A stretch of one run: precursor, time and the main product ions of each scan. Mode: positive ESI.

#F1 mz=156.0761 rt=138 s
+++ [50-100%]: 117.0566, 128.0607, 129.0686, 130.0654, 143.0720. ++ [15-50%]: 115.0531, 127.0526, 154.0651, 156.0798. + [0-15%]: 95.0681, 102.0459, 103.0540, 103.0809, 105.0427, 106.0738, 106.9896, 109.0261, 111.0431, 112.0634, 114.0421, 116.0606, 116.9755, 118.0617, 119.0635, 128.0907, 128.9556, 129.0432, 131.0671, 131.0862, 135.0067, 140.0482, 141.0687, 142.0646, 143.0994, 144.0767, 146.0746.

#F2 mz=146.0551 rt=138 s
+++ [50-100%]: 103.0538, 118.0644, 131.0719. ++ [15-50%]: 106.0640, 117.0561, 119.0676, 130.0658, 131.0487, 132.0432, 143.0719, 144.0805. + [0-15%]: 96.0618, 98.0967, 99.0115, 104.0480, 105.0452, 105.0677, 106.0879, 107.0686, 108.0770, 114.9841, 115.0535, 116.0493, 121.0755, 123.9884, 127.0536, 128.0502, 128.0634, 128.9828, 129.0688, 132.0769, 133.0668, 134.0471, 135.0497, 142.0674, 144.0428.

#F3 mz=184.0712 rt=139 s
+++ [50-100%]: 115.0540, 128.0618, 129.0692, 156.0805. ++ [15-50%]: 97.9678, 117.0572, 120.0780, 128.9371, 139.0529, 154.0636, 155.0603, 166.0647. + [0-15%]: 103.0537, 105.0410, 108.0435, 110.0583, 113.9622, 114.0439, 116.0599, 118.9417, 119.0596, 123.0674, 127.0509, 130.0673, 131.0515, 133.0751, 134.0457, 134.0579, 134.0967, 141.0566, 142.0661, 146.0578, 147.0945, 157.0841, 167.0683, 182.0991.

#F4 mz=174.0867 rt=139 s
+++ [50-100%]: 117.0566, 132.0800. ++ [15-50%]: 101.0014, 111.9840, 118.0630, 128.0496, 128.0609, 129.0692, 130.0651, 131.0710, 132.0428. + [0-15%]: 100.0744, 101.0581, 103.0536, 104.0485, 110.0962, 111.0433, 115.0523, 120.0818, 121.0748, 126.0365, 127.0529, 128.1061, 128.1440, 129.0539, 130.0391, 132.1037, 133.0788, 142.0647, 155.0586, 156.0784, 157.0785, 158.0846, 160.0674, 161.1104, 172.0069.

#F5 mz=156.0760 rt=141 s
+++ [50-100%]: 117.0566, 128.0613, 143.0722. ++ [15-50%]: 115.0535, 129.0692, 130.0645, 154.0649. + [0-15%]: 97.0549, 98.0957, 100.9456, 101.0392, 102.0453, 103.0535, 103.9752, 105.0446, 106.9907, 110.0607, 112.0481, 114.0460, 116.0577, 116.9964, 118.0615, 119.0598, 121.0750, 123.0890, 126.0464, 127.0538, 131.0670, 138.0786, 140.0478, 141.0248, 141.0583, 142.0640, 143.0988, 144.0753, 145.0625.

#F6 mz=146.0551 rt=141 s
+++ [50-100%]: 118.0647, 131.0722. ++ [15-50%]: 103.0533, 106.0641, 117.0565, 130.0646, 131.0488, 132.0444, 134.0480, 143.0722, 144.0797. + [0-15%]: 98.0605, 104.0474, 106.0512, 106.9768, 107.0740, 108.9607, 115.0553, 115.9811, 116.0483, 119.0668, 120.0418, 121.0758, 127.0176, 127.0497, 128.0493, 128.0618, 129.0530, 129.0698, 130.0294, 130.9380, 132.0752, 133.0256, 133.0462, 142.0658, 142.9960.

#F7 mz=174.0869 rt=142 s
+++ [50-100%]: 117.0565, 130.0642, 132.0804. ++ [15-50%]: 101.0022, 111.9833, 115.0546, 118.0631, 128.0614, 129.0694, 132.0446, 144.0806, 156.0784. + [0-15%]: 95.0491, 96.0437, 103.0519, 104.0500, 105.0696, 111.9980, 113.9794, 116.0039, 116.0584, 117.0858, 118.0790, 126.0382, 131.0719, 132.1065, 133.0758, 145.0643, 146.0586, 148.1098, 150.0438, 153.9946, 155.0583, 156.0447, 158.0848, 161.0652.

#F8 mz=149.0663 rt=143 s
+++ [50-100%]: 103.0534, 106.0646, 118.0640, 130.0639, 131.0719. ++ [15-50%]: 104.0500, 105.0432, 106.0526, 117.0567, 128.0601, 132.0429, 132.0755, 134.0467, 146.0953. + [0-15%]: 102.0317, 104.0234, 105.0696, 105.0970, 106.0383, 107.0699, 109.0761, 110.0332, 114.0437, 115.0554, 116.9090, 119.0673, 121.0751, 123.0901, 124.0977, 129.0649, 133.0797, 134.0808, 143.0686, 146.1082, 147.0516, 147.1077.

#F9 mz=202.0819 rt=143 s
+++ [50-100%]: 117.0565, 118.0640, 129.0692, 156.0803. ++ [15-50%]: 115.0533, 128.0614, 130.0651, 143.0725, 146.0596, 157.0870. + [0-15%]: 103.0533, 104.0490, 116.0596, 119.0673, 127.0533, 131.0691, 132.0440, 132.0801, 133.0840, 140.0483, 141.0574, 142.0648, 144.0757, 147.0624, 154.0643, 155.0647, 158.0956, 159.0990, 166.0651, 174.0903, 184.0754, 202.0846.

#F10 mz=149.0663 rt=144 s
+++ [50-100%]: 103.0535, 106.0639, 117.0564, 118.0634, 130.0653, 131.0709, 134.0480. ++ [15-50%]: 95.0470, 104.0478, 105.0439, 106.0505, 107.0712, 121.0745, 131.0484. + [0-15%]: 98.9620, 102.0445, 105.0669, 107.0491, 112.0101, 113.9628, 115.0530, 117.9167, 120.0689, 123.0586, 123.0896, 128.0596, 129.0473, 130.0369, 132.0434, 133.0442, 135.0295, 140.9845, 143.0729, 146.0951, 147.0559, 147.1019.

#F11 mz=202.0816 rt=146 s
+++ [50-100%]: 117.0565, 118.0639, 129.0692, 156.0804. ++ [15-50%]: 115.0533, 128.0612, 130.0649, 143.0723, 146.0594, 157.0871. + [0-15%]: 103.0531, 104.0491, 105.0684, 116.0577, 119.0670, 127.0537, 131.0680, 132.0440, 132.0802, 133.0830, 139.0532, 140.0492, 141.0564, 142.0646, 144.0762, 147.0637, 154.0645, 155.0633, 158.0961, 166.0641, 174.0559, 184.0755, 185.0790.

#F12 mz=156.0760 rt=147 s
+++ [50-100%]: 117.0561, 128.0615, 130.0650, 143.0725, 156.0798. ++ [15-50%]: 115.0536, 127.0540, 129.0702, 154.0641. + [0-15%]: 101.0380, 102.0479, 103.0522, 104.0482, 106.9923, 111.0286, 111.0640, 112.0757, 113.0737, 114.0465, 116.0575, 116.9750, 118.0618, 122.0600, 125.0386, 126.0462, 128.9496, 130.0383, 131.0526, 131.0685, 131.0997, 140.0473, 141.0562, 142.0648, 144.0753, 145.0719, 146.0591.

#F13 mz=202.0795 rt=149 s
+++ [50-100%]: 117.0564, 118.0640, 129.0691, 156.0802. ++ [15-50%]: 115.0535, 128.0613, 130.0649, 143.0722, 146.0596, 157.0868. + [0-15%]: 103.0529, 104.0489, 116.0590, 119.0672, 127.0534, 131.0687, 132.0436, 132.0804, 133.0833, 141.0573, 142.0648, 144.0756, 145.0640, 147.0623, 154.0646, 155.0631, 158.0961, 159.0991, 166.0658, 170.0605, 174.0913, 184.0755.

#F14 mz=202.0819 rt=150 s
+++ [50-100%]: 117.0565, 118.0640, 129.0691, 156.0804. ++ [15-50%]: 115.0535, 128.0613, 130.0650, 143.0724, 146.0596, 157.0866. + [0-15%]: 103.0533, 104.0492, 116.0589, 119.0672, 127.0534, 131.0687, 132.0437, 132.0803, 133.0812, 141.0573, 142.0650, 144.0450, 144.0755, 147.0625, 154.0648, 155.0683, 158.0962, 159.0992, 160.0761, 166.0645, 170.0588, 174.0921, 184.0756, 185.0793.

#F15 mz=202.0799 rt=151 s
+++ [50-100%]: 117.0565, 118.0641, 129.0690, 156.0804. ++ [15-50%]: 115.0532, 128.0611, 130.0649, 143.0725, 146.0594, 157.0867. + [0-15%]: 103.0530, 104.0487, 116.0596, 119.0677, 127.0535, 131.0695, 132.0438, 132.0799, 133.0829, 139.0538, 140.0488, 141.0573, 142.0646, 144.0448, 144.0759, 145.0643, 147.0629, 154.0650, 155.0619, 158.0958, 159.0996, 166.0647, 174.0906, 184.0757, 185.0787, 187.0630.

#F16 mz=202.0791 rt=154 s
+++ [50-100%]: 117.0565, 118.0640, 129.0689, 156.0803. ++ [15-50%]: 115.0535, 128.0612, 130.0653, 143.0723, 146.0595, 157.0867. + [0-15%]: 103.0531, 104.0490, 116.0601, 119.0675, 127.0535, 131.0694, 132.0437, 132.0804, 133.0833, 139.0551, 141.0571, 142.0645, 144.0754, 145.0628, 147.0628, 154.0648, 155.0688, 158.0961, 159.0995, 166.0651, 170.0609, 174.0548, 174.0915, 184.0760, 185.0786.

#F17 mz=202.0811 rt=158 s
+++ [50-100%]: 117.0567, 118.0641, 129.0691, 156.0803. ++ [15-50%]: 115.0535, 128.0613, 130.0652, 143.0724, 146.0594, 157.0871. + [0-15%]: 102.0447, 103.0527, 104.0490, 116.0602, 119.0676, 127.0529, 131.0694, 132.0438, 132.0799, 133.0832, 140.0496, 141.0575, 142.0644, 144.0752, 147.0637, 154.0647, 155.0646, 158.0961, 159.0997, 166.0644, 170.0600, 174.0923, 184.0759, 185.0790.

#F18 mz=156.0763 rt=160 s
+++ [50-100%]: 117.0565, 128.0612, 129.0683, 130.0650, 143.0723. ++ [15-50%]: 115.0532, 127.0540, 154.0641. + [0-15%]: 95.0477, 100.9414, 101.0036, 102.0451, 103.0536, 103.0714, 113.0378, 114.0485, 116.0595, 116.9725, 117.0779, 117.9433, 118.0628, 119.0682, 123.1043, 126.0458, 128.0985, 129.0979, 131.0743, 134.0636, 140.0509, 141.0574, 142.0641, 143.0163, 144.0569, 144.0766, 145.0631, 146.0590.

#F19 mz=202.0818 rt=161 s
+++ [50-100%]: 117.0564, 118.0640, 129.0689, 156.0803. ++ [15-50%]: 115.0534, 128.0613, 130.0649, 143.0724, 146.0593. + [0-15%]: 103.0529, 104.0491, 105.0693, 116.0600, 119.0676, 127.0535, 131.0690, 132.0440, 132.0800, 133.0831, 141.0570, 142.0643, 144.0441, 144.0762, 147.0628, 154.0646, 155.0652, 157.0865, 158.0957, 159.0994, 166.0646, 170.0596, 174.0909, 184.0757, 185.0789, 202.0857.

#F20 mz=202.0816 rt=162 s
+++ [50-100%]: 117.0564, 118.0639, 129.0690, 156.0802. ++ [15-50%]: 115.0533, 128.0610, 130.0650, 143.0723, 146.0595, 157.0867. + [0-15%]: 103.0530, 104.0487, 116.0593, 119.0672, 127.0537, 131.0690, 132.0440, 132.0800, 133.0836, 141.0570, 142.0644, 144.0760, 145.0637, 147.0635, 154.0646, 155.0680, 158.0959, 159.0996, 160.0754, 166.0645, 170.0593, 174.0916, 184.0755, 185.0793, 187.0626.

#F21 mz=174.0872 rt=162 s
+++ [50-100%]: 117.0566, 130.0644, 132.0800. ++ [15-50%]: 101.0028, 105.0689, 115.0538, 128.0604, 129.0682, 131.0723, 132.0432, 144.0798, 155.0606, 156.0798. + [0-15%]: 95.0508, 97.9911, 103.0405, 103.0529, 104.0477, 105.0518, 106.0123, 106.0651, 110.0609, 116.0591, 118.0608, 127.0545, 128.1411, 129.0452, 133.0819, 145.0835, 146.0601, 146.0956, 147.0644, 154.0621, 157.0790, 158.0844, 160.0674.

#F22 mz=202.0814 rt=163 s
+++ [50-100%]: 117.0565, 118.0639, 129.0689, 156.0802. ++ [15-50%]: 115.0534, 128.0613, 130.0650, 143.0723, 146.0597. + [0-15%]: 103.0531, 104.0482, 116.0594, 119.0674, 127.0535, 131.0685, 132.0438, 132.0800, 133.0833, 139.0539, 140.0499, 141.0571, 142.0644, 144.0754, 147.0624, 154.0648, 155.0649, 157.0865, 158.0958, 159.0994, 166.0647, 170.0604, 174.0909, 184.0754, 185.0784.

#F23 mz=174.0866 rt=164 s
+++ [50-100%]: 117.0568, 130.0650, 132.0800. ++ [15-50%]: 101.0010, 115.0536, 128.0491, 128.0608, 129.0692, 131.0705, 156.0828, 158.0836. + [0-15%]: 102.9290, 103.0541, 104.0482, 105.0438, 105.0686, 109.0782, 113.0371, 114.0519, 118.0625, 119.0650, 127.0529, 129.0481, 132.0426, 133.0500, 133.0836, 137.1052, 143.0599, 144.0794, 146.0582, 146.0971, 154.0670, 155.0680, 157.0751, 159.0847, 174.0900.

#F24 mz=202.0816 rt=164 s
+++ [50-100%]: 117.0565, 118.0639, 129.0690, 156.0803. ++ [15-50%]: 115.0534, 128.0612, 130.0649, 143.0723, 146.0597, 157.0865. + [0-15%]: 103.0531, 104.0486, 116.0596, 119.0675, 127.0535, 131.0686, 132.0438, 132.0800, 133.0834, 141.0571, 142.0646, 144.0753, 147.0622, 154.0646, 155.0653, 158.0959, 159.0992, 166.0649, 170.0602, 174.0914, 184.0756, 185.0784, 187.0633.

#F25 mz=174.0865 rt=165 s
+++ [50-100%]: 117.0567, 130.0649, 132.0803. ++ [15-50%]: 115.0532, 118.0629, 128.0488, 128.0612, 129.0690, 132.0446, 158.0837. + [0-15%]: 95.0575, 101.0030, 101.0371, 102.0468, 103.0532, 104.0498, 105.0417, 105.0686, 116.0624, 127.0519, 128.1047, 129.0457, 131.0715, 132.1116, 133.0854, 143.0640, 144.0802, 146.0593, 146.0960, 154.0651, 155.0621, 156.0797, 157.0796, 158.0590, 171.0891, 174.0888.

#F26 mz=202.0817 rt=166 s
+++ [50-100%]: 117.0565, 118.0640, 129.0691, 156.0803. ++ [15-50%]: 115.0533, 128.0612, 130.0650, 143.0724, 146.0596, 157.0869. + [0-15%]: 103.0532, 104.0492, 116.0593, 119.0674, 127.0534, 131.0688, 132.0437, 132.0800, 133.0831, 141.0571, 142.0647, 144.0756, 145.0645, 147.0631, 154.0646, 155.0642, 158.0963, 159.0996, 166.0653, 170.0602, 174.0912, 184.0759, 185.0780.

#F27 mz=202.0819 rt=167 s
+++ [50-100%]: 117.0565, 118.0639, 129.0690, 156.0802. ++ [15-50%]: 115.0532, 128.0613, 130.0650, 143.0725, 146.0594, 157.0866. + [0-15%]: 103.0530, 104.0485, 116.0593, 119.0675, 127.0536, 131.0688, 132.0437, 132.0800, 133.0833, 139.0540, 140.0497, 141.0575, 142.0645, 144.0430, 144.0758, 147.0629, 154.0647, 155.0657, 158.0961, 159.0995, 166.0645, 170.0606, 174.0911, 184.0758, 185.0783.

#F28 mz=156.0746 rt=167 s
+++ [50-100%]: 117.0564, 128.0614, 129.0686, 130.0644, 143.0727. ++ [15-50%]: 115.0534, 127.0541, 142.0652, 154.0647. + [0-15%]: 95.0491, 102.0443, 103.0530, 104.0280, 104.0499, 105.0431, 105.0699, 107.9885, 110.0702, 113.0390, 114.0454, 116.0594, 116.9750, 117.0126, 118.0626, 126.0462, 129.0480, 131.0687, 132.0863, 140.0512, 141.0583, 141.0813, 141.0978, 144.0747, 145.0660, 146.0590, 153.0567.

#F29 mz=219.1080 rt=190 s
+++ [50-100%]: 117.0564, 118.0640, 129.0690, 130.0651, 156.0803. ++ [15-50%]: 128.0611, 131.0717, 132.0796, 143.0723, 144.0799, 146.0593, 146.0957, 157.0854, 158.0957, 184.0753, 202.0859. + [0-15%]: 103.0532, 106.0642, 115.0532, 116.0610, 119.0683, 120.0792, 127.0544, 132.0438, 142.0647, 145.0846, 147.0637, 147.0990, 154.0646, 155.0714, 173.1072, 174.0918, 185.0790, 191.0852, 192.0922, 203.0893.

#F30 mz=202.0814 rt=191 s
+++ [50-100%]: 117.0565, 118.0642, 129.0689, 156.0804. ++ [15-50%]: 128.0608, 130.0651, 143.0724, 146.0594. + [0-15%]: 97.0279, 102.0454, 103.0536, 104.0483, 115.0541, 116.0547, 119.0667, 125.0243, 127.0542, 131.0689, 132.0447, 132.0801, 133.0848, 139.0538, 141.0551, 142.0642, 144.0762, 147.0629, 154.0645, 155.0626, 157.0869, 158.0956, 159.0674, 159.0976, 184.0750, 189.0677, 190.0757, 202.0835.

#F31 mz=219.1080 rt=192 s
+++ [50-100%]: 117.0565, 118.0640, 156.0803. ++ [15-50%]: 128.0612, 129.0691, 130.0647, 131.0715, 132.0796, 143.0725, 144.0799, 146.0594, 146.0959, 158.0960, 184.0752, 202.0862. + [0-15%]: 103.0534, 106.0641, 115.0536, 119.0671, 127.0524, 132.0437, 133.0835, 142.0646, 145.0843, 147.0625, 147.0993, 154.0650, 155.0612, 157.0857, 159.0996, 166.0657, 173.1072, 174.0918, 185.0791, 191.0858, 203.0888.

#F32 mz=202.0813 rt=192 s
+++ [50-100%]: 117.0564, 118.0637, 129.0691, 156.0802. ++ [15-50%]: 115.0535, 128.0609, 130.0653, 143.0727, 146.0592. + [0-15%]: 95.0474, 103.0526, 104.0483, 106.0629, 116.0485, 116.0594, 119.0666, 127.0539, 131.0701, 132.0427, 132.0800, 133.0464, 141.0673, 142.0642, 144.0745, 154.0646, 155.0619, 157.0863, 158.0960, 160.0758, 166.0650, 184.0760, 185.0806, 187.0605, 189.0684, 190.0766, 202.0826.

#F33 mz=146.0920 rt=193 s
+++ [50-100%]: 130.0650, 131.0721. ++ [15-50%]: 103.0533, 106.0641, 115.0527, 117.0572, 118.0659. + [0-15%]: 95.0475, 96.0002, 97.9637, 100.9410, 102.0458, 104.9285, 105.0437, 105.0662, 107.0458, 107.0709, 108.0681, 109.0526, 109.0746, 110.0233, 114.0463, 116.0478, 116.0623, 116.9105, 116.9635, 118.9516, 125.0377, 127.0554, 128.0587, 129.0634, 131.0478, 132.0776, 141.0597, 143.0699, 144.0799.

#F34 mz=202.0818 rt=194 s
+++ [50-100%]: 117.0565, 118.0640, 129.0688, 156.0801. ++ [15-50%]: 128.0611, 130.0653, 143.0720, 146.0593. + [0-15%]: 102.0453, 103.0531, 104.0498, 115.0536, 116.0594, 119.0676, 125.0218, 127.0549, 131.0675, 132.0440, 132.0805, 133.0472, 140.0471, 141.0573, 142.0648, 144.0764, 146.0942, 147.0624, 154.0652, 155.0659, 157.0859, 158.0960, 159.0683, 160.0764, 166.0638, 184.0757, 185.0821, 202.0849.

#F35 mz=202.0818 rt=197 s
+++ [50-100%]: 117.0564, 118.0639, 129.0691, 156.0804. ++ [15-50%]: 115.0540, 128.0612, 130.0659, 143.0728, 146.0600, 157.0861. + [0-15%]: 103.0531, 114.0457, 116.0498, 116.0618, 119.0674, 125.0224, 127.0538, 131.0695, 132.0433, 132.0805, 140.0415, 141.0568, 142.0648, 144.0438, 144.0764, 146.0959, 154.0642, 155.0592, 158.0968, 159.0700, 165.0690, 166.0660, 184.0751, 189.0682, 190.0792, 202.0791.

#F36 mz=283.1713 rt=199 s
+++ [50-100%]: 191.0855, 192.0931, 220.0882. ++ [15-50%]: 193.0968, 202.0776, 203.0849, 221.0924. + [0-15%]: 103.0536, 105.0331, 105.0685, 115.0532, 120.0797, 121.0824, 128.0603, 129.0675, 131.0490, 142.0417, 143.0459, 149.0699, 150.0531, 155.0592, 165.0690, 178.0771, 183.1496, 189.0681, 190.0779, 195.1518, 204.0926, 205.1010, 206.1034, 206.1521, 219.0799, 222.0966, 231.0806, 235.1118, 280.1892.

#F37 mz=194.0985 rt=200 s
+++ [50-100%]: 149.0454, 150.0524. ++ [15-50%]: 135.0294, 136.0370, 147.0538, 150.0897, 163.0867, 164.0563, 164.1069, 179.0815. + [0-15%]: 97.0275, 98.0596, 103.0518, 105.0682, 107.0491, 108.0424, 109.0288, 115.0537, 120.0805, 121.0502, 121.0747, 122.0584, 124.1111, 133.0629, 135.0443, 148.0581, 151.0603, 154.0723, 155.0576, 162.0784, 167.0579, 169.1317, 189.0693, 191.0856, 191.1172, 192.0862.

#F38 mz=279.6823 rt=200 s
+++ [50-100%]: 191.0853, 192.0929, 220.0882. ++ [15-50%]: 118.0677, 202.0778, 203.0850, 221.0919. + [0-15%]: 98.0784, 98.0958, 103.0537, 105.0328, 115.0528, 120.0630, 120.0797, 127.0531, 128.1064, 129.0673, 131.0487, 142.0411, 143.0475, 155.0598, 162.0877, 165.0728, 183.1487, 189.0701, 190.0766, 193.0967, 204.0919, 205.1000, 206.1063, 206.1515, 219.0802, 231.0797, 235.1119, 236.1149, 240.1710.

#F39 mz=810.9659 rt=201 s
+++ [50-100%]: 188.0916. ++ [15-50%]: 138.0546, 170.0811, 421.1451, 608.2288. + [0-15%]: 110.0595, 111.0436, 126.0545, 128.0696, 139.0574, 144.0645, 146.0810, 168.0656, 169.0691, 171.0842, 186.0762, 189.0947, 200.0547, 204.0864, 206.1020, 218.0659, 219.0694, 236.0761, 387.1381, 391.1718, 405.1501, 406.1541, 422.1483, 423.1596, 424.1619, 608.7299, 609.2325, 610.2355, 626.2380, 795.3080, 810.9712.

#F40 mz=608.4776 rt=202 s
+++ [50-100%]: 138.0541, 170.0811, 188.0916. ++ [15-50%]: 168.0655, 204.0872, 218.0659, 421.1465, 608.4821. + [0-15%]: 98.0588, 100.0738, 110.0597, 126.0542, 128.0703, 139.0585, 146.0802, 169.0693, 171.0838, 182.0452, 186.0757, 189.0954, 190.0959, 200.0545, 206.1032, 219.0707, 236.0766, 237.1229, 305.1203, 387.1399, 391.1711, 398.1577, 405.1512, 406.1575, 422.1487, 423.1590, 423.1980, 424.1631.

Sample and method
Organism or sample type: Photorhabdus or Xenorhabdus
MS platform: impact
Preparation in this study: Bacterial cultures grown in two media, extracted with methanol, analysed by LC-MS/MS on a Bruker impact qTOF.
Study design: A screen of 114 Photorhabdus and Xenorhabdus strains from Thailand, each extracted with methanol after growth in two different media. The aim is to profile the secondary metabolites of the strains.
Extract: methanol
Method: Bruker impact qTOF LC-MS/MS
Material: bacterial culture extract
Title: PhotoXeno Thai screen
